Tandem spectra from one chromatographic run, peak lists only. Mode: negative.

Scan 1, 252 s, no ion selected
# Mass | rel. int.
255.2000 | 999

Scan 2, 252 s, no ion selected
# Mass | rel. int.
288.2900 | 999

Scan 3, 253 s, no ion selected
# Mass | rel. int.
241.2000 | 999

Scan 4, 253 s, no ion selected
# Mass | rel. int.
241.0000 | 999

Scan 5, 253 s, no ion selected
# Mass | rel. int.
255.2000 | 999

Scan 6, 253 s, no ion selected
# Mass | rel. int.
255.2000 | 999

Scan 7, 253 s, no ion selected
# Mass | rel. int.
288.2900 | 999

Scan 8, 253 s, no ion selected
# Mass | rel. int.
241.2000 | 999

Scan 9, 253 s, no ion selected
# Mass | rel. int.
241.0000 | 999

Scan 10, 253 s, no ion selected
# Mass | rel. int.
255.2000 | 999

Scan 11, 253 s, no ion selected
# Mass | rel. int.
255.2000 | 999

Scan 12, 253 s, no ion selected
# Mass | rel. int.
288.2900 | 999

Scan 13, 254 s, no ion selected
# Mass | rel. int.
241.2000 | 999

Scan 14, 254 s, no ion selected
# Mass | rel. int.
241.0000 | 999

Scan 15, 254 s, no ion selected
# Mass | rel. int.
255.2000 | 999

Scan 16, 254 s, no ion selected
# Mass | rel. int.
255.2000 | 999

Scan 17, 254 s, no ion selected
# Mass | rel. int.
288.2900 | 999

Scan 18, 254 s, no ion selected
# Mass | rel. int.
241.2000 | 999

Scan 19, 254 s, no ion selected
# Mass | rel. int.
241.0000 | 999

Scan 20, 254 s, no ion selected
# Mass | rel. int.
255.2000 | 999

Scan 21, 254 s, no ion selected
# Mass | rel. int.
255.2000 | 999

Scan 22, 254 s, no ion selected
# Mass | rel. int.
288.2900 | 999

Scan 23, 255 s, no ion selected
# Mass | rel. int.
241.2000 | 999

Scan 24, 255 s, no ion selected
# Mass | rel. int.
241.0000 | 999

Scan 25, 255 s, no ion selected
# Mass | rel. int.
255.2000 | 999

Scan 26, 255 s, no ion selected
# Mass | rel. int.
255.2000 | 999

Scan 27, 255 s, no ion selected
# Mass | rel. int.
288.2900 | 999

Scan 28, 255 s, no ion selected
# Mass | rel. int.
241.2000 | 999

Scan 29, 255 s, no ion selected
# Mass | rel. int.
241.0000 | 999

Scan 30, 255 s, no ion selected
# Mass | rel. int.
255.2000 | 999

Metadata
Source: Mus musculus
Mass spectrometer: Agilent 6460 QQQ
Fraction: input
Treatment: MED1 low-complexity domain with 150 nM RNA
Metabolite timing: added before incubation
Material: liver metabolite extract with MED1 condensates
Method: standard dilution 1 in 20
Extract: no heat step
Title: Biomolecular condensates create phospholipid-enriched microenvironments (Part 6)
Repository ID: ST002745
